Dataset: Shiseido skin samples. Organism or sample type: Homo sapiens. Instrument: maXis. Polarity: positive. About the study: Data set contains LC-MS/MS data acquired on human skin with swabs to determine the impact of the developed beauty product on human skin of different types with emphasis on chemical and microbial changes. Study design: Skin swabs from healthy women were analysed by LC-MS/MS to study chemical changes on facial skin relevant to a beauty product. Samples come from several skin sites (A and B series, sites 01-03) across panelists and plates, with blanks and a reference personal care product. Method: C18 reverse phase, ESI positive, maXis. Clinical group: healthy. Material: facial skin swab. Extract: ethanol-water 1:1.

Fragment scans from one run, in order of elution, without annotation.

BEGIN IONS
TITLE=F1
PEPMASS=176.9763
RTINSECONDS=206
116.974 195
145.984 281
158.987 174
159.965 411
167.037 216
176.979 999
END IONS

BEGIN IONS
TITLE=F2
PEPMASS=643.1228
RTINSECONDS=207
151.040 137
164.045 79
181.070 107
219.150 100
307.080 110
315.200 110
319.781 129
320.159 132
333.062 999
334.063 220
342.662 145
361.220 102
382.787 118
383.880 84
428.855 124
438.070 102
447.111 132
473.791 113
478.207 150
487.266 124
489.802 266
506.149 98
573.898 134
595.790 105
596.023 144
606.043 82
608.577 195
641.340 81
END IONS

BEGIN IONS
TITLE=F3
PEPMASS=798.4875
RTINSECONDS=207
133.085 999
157.085 458
165.060 684
167.069 452
180.104 464
187.039 690
209.143 541
234.088 571
257.141 553
315.092 684
345.108 446
383.070 470
445.251 482
445.871 482
487.134 422
529.805 607
561.169 708
561.304 440
563.695 618
579.254 434
599.282 583
604.771 505
614.900 696
644.703 541
646.692 505
672.726 600
737.177 630
781.475 541
END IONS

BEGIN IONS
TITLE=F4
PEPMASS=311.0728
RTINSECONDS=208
85.103 84
92.049 110
93.056 132
108.043 374
113.062 111
122.075 82
155.083 213
156.010 542
156.077 999
157.012 201
158.004 95
173.060 73
178.094 86
189.168 117
211.239 100
213.158 83
218.020 232
230.081 86
234.900 114
237.130 196
241.228 89
286.893 137
287.075 99
288.141 97
292.194 89
308.907 78
309.218 73
309.279 109
END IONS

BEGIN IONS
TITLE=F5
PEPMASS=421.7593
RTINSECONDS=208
89.059 364
103.075 999
117.091 131
133.085 551
137.063 61
146.092 52
147.100 263
151.038 47
177.114 105
178.116 52
182.073 45
191.121 55
210.116 54
215.155 59
221.138 327
235.153 51
283.184 66
297.188 97
309.204 55
319.376 54
351.099 45
371.230 56
405.190 47
420.205 52
END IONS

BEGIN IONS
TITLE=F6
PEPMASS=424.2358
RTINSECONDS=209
80.052 72
87.042 114
89.058 959
90.059 76
103.075 718
117.091 128
131.072 129
133.084 999
134.089 96
147.098 150
148.104 229
151.093 72
173.095 71
177.111 345
179.130 92
191.128 80
195.112 117
221.135 168
232.124 68
239.143 78
243.154 98
251.909 71
283.174 92
326.214 86
327.200 81
336.856 83
350.092 88
405.219 75
END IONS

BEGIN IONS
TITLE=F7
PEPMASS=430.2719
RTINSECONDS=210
103.073 999
123.079 343
147.101 600
160.055 310
175.092 343
177.111 302
179.039 320
182.144 380
188.099 548
225.105 525
232.129 511
257.102 320
318.168 298
345.203 578
352.121 317
359.674 298
362.198 384
380.106 399
392.775 365
401.174 447
402.855 380
406.261 391
410.718 358
412.082 354
416.911 362
424.746 336
428.216 350
428.745 611
END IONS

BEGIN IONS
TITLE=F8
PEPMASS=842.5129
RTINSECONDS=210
147.102 810
178.060 620
179.043 663
179.063 715
193.994 543
215.110 999
229.155 457
296.058 388
389.022 405
389.081 422
401.086 431
437.291 577
508.937 422
556.482 414
582.142 758
637.372 422
645.792 612
676.962 620
683.705 792
685.733 870
690.211 612
702.752 810
709.257 749
771.219 431
774.179 741
807.701 422
810.454 732
824.266 586
END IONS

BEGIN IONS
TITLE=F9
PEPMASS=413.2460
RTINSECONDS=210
89.058 224
101.061 250
103.072 398
131.068 273
133.084 999
168.106 229
177.158 245
178.115 189
182.057 178
258.879 184
265.103 260
265.172 212
270.123 217
311.128 191
318.962 191
329.130 255
334.856 194
345.103 166
347.876 194
353.005 161
357.217 171
360.843 296
361.229 199
369.103 222
379.107 250
380.109 189
411.190 189
413.250 181
END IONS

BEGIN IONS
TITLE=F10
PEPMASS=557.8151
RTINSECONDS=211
103.035 860
173.130 518
177.110 888
210.081 934
236.129 648
249.936 722
251.075 500
261.114 675
263.946 379
275.124 509
300.213 602
300.912 907
316.127 629
323.125 629
341.041 629
360.873 694
382.846 592
403.383 657
416.070 842
429.208 694
458.775 860
482.248 749
496.256 805
507.206 527
507.489 832
532.610 999
542.987 916
555.293 546
END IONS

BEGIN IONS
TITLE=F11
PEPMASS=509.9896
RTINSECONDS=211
109.064 141
157.081 141
168.983 201
181.054 172
203.061 251
217.079 131
238.934 224
277.095 245
279.252 153
295.869 201
302.176 147
321.955 238
327.045 153
410.849 151
433.936 156
436.887 130
448.812 160
449.838 133
452.509 151
482.889 133
489.485 226
491.213 162
492.835 130
498.491 502
499.009 245
507.495 999
508.000 398
508.254 156
END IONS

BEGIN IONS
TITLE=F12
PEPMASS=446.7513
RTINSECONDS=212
81.089 291
89.059 551
103.077 999
104.075 185
133.088 589
147.099 851
149.023 246
152.059 232
153.080 218
177.108 232
227.103 197
254.165 185
297.190 160
313.199 218
327.199 160
350.172 199
371.891 192
384.237 225
392.825 157
400.123 199
409.273 202
418.917 160
END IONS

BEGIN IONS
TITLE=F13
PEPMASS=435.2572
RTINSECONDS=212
103.077 282
133.086 999
155.098 315
167.077 249
174.097 176
177.112 211
181.050 229
210.087 289
241.074 159
260.219 204
261.873 221
277.091 234
285.184 186
294.944 201
319.891 269
321.381 257
335.793 257
345.896 224
350.878 211
353.254 199
368.154 282
378.087 204
394.784 320
399.211 151
401.218 186
425.836 196
433.069 209
433.216 264
END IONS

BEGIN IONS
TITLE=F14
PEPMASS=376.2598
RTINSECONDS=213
111.018 34
135.090 22
149.132 49
167.150 26
176.992 26
187.097 33
191.059 24
228.118 41
237.108 35
249.010 26
251.073 36
257.173 999
257.209 31
258.175 121
259.177 43
285.164 23
300.912 27
310.811 34
310.909 24
313.852 22
320.968 41
330.000 39
332.852 32
335.136 30
348.198 29
359.214 24
360.137 28
374.385 38
END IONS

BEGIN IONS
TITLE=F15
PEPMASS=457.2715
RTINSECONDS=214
87.036 221
89.058 621
103.073 717
133.085 999
138.059 170
147.104 292
162.104 194
162.979 196
164.100 170
175.101 219
177.110 229
186.116 268
188.100 172
199.126 210
234.994 165
259.165 190
273.894 165
283.176 206
322.891 208
327.203 194
339.997 196
347.950 194
369.896 176
397.183 188
401.970 221
450.108 176
455.194 245
455.258 225
END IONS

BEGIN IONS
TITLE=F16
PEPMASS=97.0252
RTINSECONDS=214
97.008 999
END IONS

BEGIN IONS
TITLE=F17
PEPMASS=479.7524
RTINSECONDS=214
89.058 850
92.037 330
103.074 999
133.084 761
147.082 353
147.101 497
148.108 468
166.089 349
177.124 449
199.098 409
235.158 334
239.145 360
254.154 364
259.116 409
283.165 665
327.209 338
335.830 316
349.093 364
362.104 356
377.892 327
440.337 390
463.853 382
468.279 386
473.168 323
476.771 531
477.272 616
END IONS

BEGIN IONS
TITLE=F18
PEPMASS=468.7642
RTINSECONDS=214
87.041 143
89.060 894
103.074 999
133.086 792
134.108 136
147.099 562
148.102 119
154.989 133
166.088 122
177.113 752
178.115 143
179.127 109
195.115 304
199.118 128
217.120 142
221.138 219
253.162 139
265.158 245
297.200 111
326.805 119
328.194 118
350.880 109
371.223 123
384.167 153
407.362 151
461.735 124
466.794 154
467.258 112
END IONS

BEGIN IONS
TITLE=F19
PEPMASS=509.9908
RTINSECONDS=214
101.058 329
115.095 260
133.092 285
155.073 290
221.133 318
226.097 255
235.077 252
240.109 301
251.074 345
258.968 304
270.117 307
270.914 263
277.093 449
283.144 246
321.987 268
334.862 282
357.881 263
442.011 287
449.989 249
465.238 309
467.219 249
476.256 463
487.249 649
487.785 361
498.483 495
507.248 487
507.498 999
508.004 350
END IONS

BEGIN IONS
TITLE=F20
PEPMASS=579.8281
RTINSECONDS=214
89.059 505
133.086 999
134.092 178
150.065 203
177.109 325
189.127 195
195.105 195
283.188 225
303.091 148
307.177 156
338.105 150
345.234 180
348.152 216
359.133 201
365.098 225
390.060 148
400.424 195
438.928 154
445.227 225
478.295 210
487.745 150
518.349 152
521.810 173
525.109 208
541.053 323
577.295 152
577.399 160
577.721 156
END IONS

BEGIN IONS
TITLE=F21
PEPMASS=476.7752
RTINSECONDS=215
89.057 768
129.071 388
133.082 999
175.072 298
177.110 740
187.095 337
192.128 352
202.112 309
203.095 537
215.127 521
223.998 309
232.132 352
232.193 360
243.125 333
251.028 368
253.157 305
274.894 384
327.205 360
331.144 505
341.897 509
364.686 329
433.237 337
446.659 501
468.275 670
468.785 415
469.779 341
475.248 525
476.769 865
END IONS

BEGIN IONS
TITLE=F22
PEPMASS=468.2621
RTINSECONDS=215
87.040 317
89.057 339
103.073 999
103.096 365
108.082 339
133.085 678
151.086 438
201.118 376
206.119 284
221.139 299
248.947 365
277.065 248
277.845 266
302.915 251
317.853 365
323.104 262
323.206 270
335.118 277
342.218 259
346.091 262
351.873 248
365.192 361
375.859 248
397.252 288
406.741 456
421.240 361
460.098 266
464.937 328
END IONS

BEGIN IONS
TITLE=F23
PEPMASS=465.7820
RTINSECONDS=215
109.099 331
117.083 208
133.066 199
133.088 999
147.103 518
162.102 392
166.058 230
167.070 233
171.064 208
177.113 187
177.141 242
221.134 257
228.146 230
232.127 288
267.159 279
296.156 215
303.153 218
325.179 190
367.246 251
368.373 435
379.364 408
382.837 199
392.879 205
400.850 319
420.265 300
446.857 273
463.254 227
464.265 545
END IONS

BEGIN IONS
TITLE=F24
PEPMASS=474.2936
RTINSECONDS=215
103.039 358
131.086 303
155.106 408
177.106 338
191.111 412
201.112 363
203.092 507
207.068 567
213.090 626
215.121 467
221.136 790
251.078 442
268.949 353
352.078 288
359.323 780
363.439 681
392.833 383
405.243 363
405.740 437
411.385 428
414.850 586
415.506 561
415.861 363
423.239 422
432.934 338
455.127 313
471.084 383
474.300 999
END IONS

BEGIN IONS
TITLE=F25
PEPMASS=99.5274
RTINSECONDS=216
80.998 641
88.023 999
90.913 142
END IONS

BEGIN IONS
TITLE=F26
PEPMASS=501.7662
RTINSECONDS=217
131.069 191
131.929 231
133.088 437
144.069 427
147.100 469
159.064 225
188.098 252
218.123 239
221.134 201
235.078 207
237.089 249
261.167 334
313.945 196
316.247 254
321.883 268
332.237 270
360.004 220
375.852 329
381.183 262
441.150 999
442.144 302
443.139 297
459.945 220
479.259 193
483.019 260
490.818 217
499.261 456
499.803 209
END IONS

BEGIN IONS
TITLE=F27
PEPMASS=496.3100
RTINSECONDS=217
89.059 621
103.078 999
116.064 486
133.083 310
162.999 274
177.108 549
195.119 266
199.139 338
217.116 896
221.139 414
224.109 306
239.148 315
249.004 324
261.147 369
287.148 310
296.119 310
319.927 292
325.823 373
377.120 414
419.204 301
457.304 338
477.185 419
479.288 283
487.821 468
488.313 274
490.788 382
493.722 472
493.924 508
END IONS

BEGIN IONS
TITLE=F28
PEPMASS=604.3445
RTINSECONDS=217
89.061 375
89.079 312
102.063 335
124.082 372
133.085 999
155.104 239
177.114 999
207.101 342
221.137 355
233.069 156
241.147 193
248.975 305
290.160 279
300.051 345
309.186 349
324.092 249
328.203 196
371.228 262
397.237 435
425.097 256
439.253 252
488.177 305
509.240 179
526.495 312
533.132 212
535.359 173
549.331 186
551.140 149
END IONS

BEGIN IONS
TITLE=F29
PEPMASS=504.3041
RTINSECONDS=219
89.059 93
95.059 51
125.092 57
133.084 32
147.099 60
165.062 29
201.112 38
215.126 999
216.133 223
217.135 62
228.904 36
235.096 34
237.103 34
239.147 39
296.023 41
326.047 32
357.801 33
404.866 30
406.819 43
437.264 50
441.148 66
442.158 34
443.156 34
452.459 45
478.996 33
488.275 30
498.469 35
502.312 44
END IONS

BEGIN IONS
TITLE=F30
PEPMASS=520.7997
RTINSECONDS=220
87.041 290
103.072 750
117.102 366
131.073 426
133.083 727
137.058 309
147.065 298
152.090 528
226.093 328
274.892 354
284.173 463
291.118 290
295.018 313
341.169 347
345.863 313
376.433 309
383.982 290
394.247 437
416.193 298
441.154 498
450.240 528
498.491 885
498.657 347
498.778 328
498.991 513
507.496 999
507.998 483
515.076 430
END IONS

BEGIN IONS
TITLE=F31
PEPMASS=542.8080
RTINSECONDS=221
89.058 836
103.074 705
103.090 402
117.092 357
133.084 538
144.076 452
147.102 980
170.091 402
171.094 429
175.093 999
177.110 375
190.997 407
207.057 669
243.158 728
254.140 646
265.040 398
269.033 443
276.152 565
278.933 565
287.153 384
299.093 380
386.214 384
432.879 362
439.247 344
458.799 416
507.473 407
524.458 443
531.827 407
END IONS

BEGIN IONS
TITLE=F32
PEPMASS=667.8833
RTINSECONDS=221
89.058 623
133.084 999
173.095 344
189.049 272
244.929 330
263.146 333
272.184 354
287.685 362
327.207 283
363.276 362
437.217 269
447.817 351
451.251 330
453.135 372
463.257 261
479.249 279
528.132 337
540.125 337
558.018 337
606.792 283
607.120 333
612.748 261
640.589 365
656.906 261
659.889 265
665.309 315
665.432 337
667.878 967
END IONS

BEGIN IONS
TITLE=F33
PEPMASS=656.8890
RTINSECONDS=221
89.058 154
101.065 84
133.080 103
177.114 177
210.921 72
248.939 72
279.027 95
283.100 83
289.186 88
340.886 97
351.221 97
370.882 88
404.154 77
407.175 73
435.990 100
436.781 75
437.164 138
462.318 73
524.856 86
525.882 88
543.028 137
567.166 218
575.676 88
584.685 76
590.738 99
591.786 74
621.328 95
655.385 999
END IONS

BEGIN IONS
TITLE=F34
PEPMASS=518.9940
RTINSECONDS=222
118.085 147
166.030 257
168.974 199
177.982 207
209.076 155
210.863 209
245.154 224
269.108 172
299.059 172
308.101 271
374.213 184
414.462 284
418.170 172
449.117 189
453.948 202
454.944 199
457.190 197
472.803 194
498.494 999
498.660 147
499.011 242
507.499 782
507.983 271
508.026 259
509.497 187
510.002 239
511.480 232
517.144 150
END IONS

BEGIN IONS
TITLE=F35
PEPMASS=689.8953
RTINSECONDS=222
133.087 999
137.061 400
168.094 553
177.112 409
199.094 451
215.066 381
222.139 381
229.091 483
239.125 390
275.031 437
283.168 632
287.142 386
314.079 376
353.415 409
355.229 627
412.343 381
437.044 367
445.272 423
450.068 428
485.324 409
494.563 651
519.369 386
567.074 367
568.322 539
596.192 376
622.020 395
652.100 543
652.540 367
END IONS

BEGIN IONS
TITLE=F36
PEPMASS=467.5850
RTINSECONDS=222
89.060 284
90.063 305
131.069 214
133.087 999
177.107 423
177.992 191
225.071 282
239.145 224
251.087 234
265.167 194
277.093 274
277.826 337
283.172 337
330.007 247
373.866 317
386.906 204
388.894 191
391.270 290
409.181 325
410.946 327
420.174 264
438.488 214
440.240 244
440.428 254
446.268 297
446.846 378
451.113 252
460.490 262
END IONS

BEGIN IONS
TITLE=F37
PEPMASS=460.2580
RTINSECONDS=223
89.057 964
102.064 393
133.086 832
139.055 295
166.087 999
168.102 486
177.109 505
188.102 319
191.141 408
205.772 420
206.089 288
213.125 327
221.145 350
243.144 342
253.067 295
283.177 956
325.240 303
338.873 311
353.215 540
358.175 295
372.866 443
374.427 525
388.888 797
405.185 303
406.908 463
415.055 428
419.113 284
437.140 595
END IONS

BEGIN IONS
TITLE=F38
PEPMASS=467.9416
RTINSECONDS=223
89.059 549
90.062 80
108.076 82
133.087 577
159.103 91
177.110 999
177.152 93
178.115 164
188.110 108
199.130 111
216.122 96
221.138 317
232.131 88
238.169 81
239.148 121
243.025 85
283.177 186
284.179 111
303.189 114
327.204 122
357.862 93
375.241 78
380.182 87
393.211 109
415.266 88
439.282 75
457.121 97
466.244 155
END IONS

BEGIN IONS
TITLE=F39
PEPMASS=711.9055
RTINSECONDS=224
89.056 508
119.083 519
133.086 789
145.085 392
177.116 679
189.089 447
221.127 536
277.091 414
283.166 397
322.191 392
333.169 497
342.195 453
386.127 381
397.239 430
442.275 469
451.089 469
467.996 563
479.251 811
487.306 386
508.924 701
520.821 370
523.278 375
527.254 386
551.312 486
587.188 420
595.248 458
608.770 392
703.904 999
END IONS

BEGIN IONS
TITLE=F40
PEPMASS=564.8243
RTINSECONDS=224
103.059 688
104.075 831
112.990 982
117.090 739
133.088 924
147.119 982
177.111 705
194.048 672
218.090 688
221.155 873
235.155 798
331.021 739
337.161 672
359.323 881
393.444 890
398.377 705
399.820 823
406.211 722
412.831 848
455.912 747
457.841 680
474.071 999
498.529 982
507.541 755
507.984 798
545.234 806
556.337 915
562.372 940
END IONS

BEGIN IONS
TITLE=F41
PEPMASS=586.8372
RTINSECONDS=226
133.085 869
147.098 838
148.109 515
203.071 453
247.121 459
253.089 534
254.087 410
283.060 403
286.829 447
287.147 620
358.109 410
366.048 658
366.904 999
371.968 484
385.124 440
422.443 484
428.225 453
438.176 546
460.825 465
467.490 677
480.863 627
481.765 682
497.238 596
517.335 422
526.508 502
549.274 577
578.362 788
579.241 416
END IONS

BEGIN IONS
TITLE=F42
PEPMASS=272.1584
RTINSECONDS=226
88.075 106
127.074 52
137.006 93
162.073 74
165.068 47
167.086 999
168.085 34
173.145 56
183.081 44
197.020 47
229.148 47
234.950 160
235.162 50
252.967 76
254.941 26
254.975 44
272.162 596
END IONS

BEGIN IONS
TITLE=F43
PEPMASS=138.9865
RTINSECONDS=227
84.958 869
102.971 294
120.981 999
134.944 127
END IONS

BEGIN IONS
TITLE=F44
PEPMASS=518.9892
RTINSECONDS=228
87.052 89
89.060 336
133.086 999
144.081 119
152.057 117
166.091 198
177.112 574
188.105 121
221.139 148
239.150 219
243.150 155
253.137 123
254.139 96
262.133 96
265.164 146
277.097 122
278.116 111
283.171 236
327.205 122
375.195 111
395.486 241
430.098 105
445.925 93
452.496 104
454.217 115
479.238 134
498.489 142
502.574 128
END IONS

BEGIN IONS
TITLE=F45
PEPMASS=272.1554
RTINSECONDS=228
160.058 584
167.082 999
189.201 371
203.025 314
233.932 244
236.945 297
252.962 305
253.172 231
253.928 410
253.953 441
END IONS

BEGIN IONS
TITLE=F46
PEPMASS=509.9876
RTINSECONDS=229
89.059 243
133.085 467
147.064 296
177.111 999
179.121 141
218.099 154
221.130 181
235.974 141
243.146 187
283.170 191
283.894 182
286.142 142
321.931 243
323.141 169
327.197 167
331.914 184
353.282 142
388.916 141
451.850 181
453.954 142
454.023 146
460.518 226
489.337 174
489.491 147
498.500 280
504.295 144
507.254 243
507.491 378
END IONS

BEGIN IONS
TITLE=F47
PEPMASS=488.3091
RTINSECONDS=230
147.065 401
168.075 256
199.131 999
200.137 309
215.128 572
216.135 201
271.125 358
290.283 276
324.076 220
337.918 243
342.132 158
349.958 223
351.354 263
353.323 237
375.409 296
376.926 526
385.019 266
397.296 316
415.727 302
417.136 210
424.903 332
432.465 214
462.805 424
462.938 454
469.336 204
469.694 210
477.916 227
486.231 210
END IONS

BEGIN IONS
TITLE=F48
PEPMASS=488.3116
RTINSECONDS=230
175.097 256
199.127 427
200.133 442
215.129 999
216.132 436
218.999 205
235.091 220
250.909 301
257.885 295
270.960 367
277.099 295
284.170 253
289.137 295
332.192 202
340.954 208
378.029 268
392.965 283
405.334 238
414.889 280
429.679 298
429.927 271
430.993 307
454.068 202
455.661 238
465.746 214
468.923 322
472.978 280
486.259 205
END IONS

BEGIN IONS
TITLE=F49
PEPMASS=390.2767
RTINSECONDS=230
177.107 271
187.140 181
203.079 260
228.114 226
241.072 218
256.034 206
262.872 204
271.187 413
272.191 187
273.196 318
277.142 187
292.903 154
297.942 357
310.915 151
316.899 195
317.869 226
327.074 201
327.164 148
328.173 223
334.851 173
345.159 181
349.013 201
353.115 209
362.378 293
370.142 173
370.884 564
372.871 159
390.281 999
END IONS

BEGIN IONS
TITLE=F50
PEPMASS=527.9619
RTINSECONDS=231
95.007 157
113.065 245
133.085 999
146.088 201
168.977 178
177.112 511
197.945 170
210.110 237
215.137 168
218.100 163
238.874 151
241.024 161
256.950 176
275.087 216
287.848 316
347.332 165
414.190 318
424.483 197
439.194 209
472.829 153
479.474 182
498.498 180
507.154 157
507.496 168
516.508 168
518.992 159
524.258 207
525.161 159
END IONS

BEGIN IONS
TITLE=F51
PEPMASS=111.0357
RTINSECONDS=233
79.016 559
88.024 619
91.026 574
95.879 215
97.027 999
99.007 254
99.987 68
END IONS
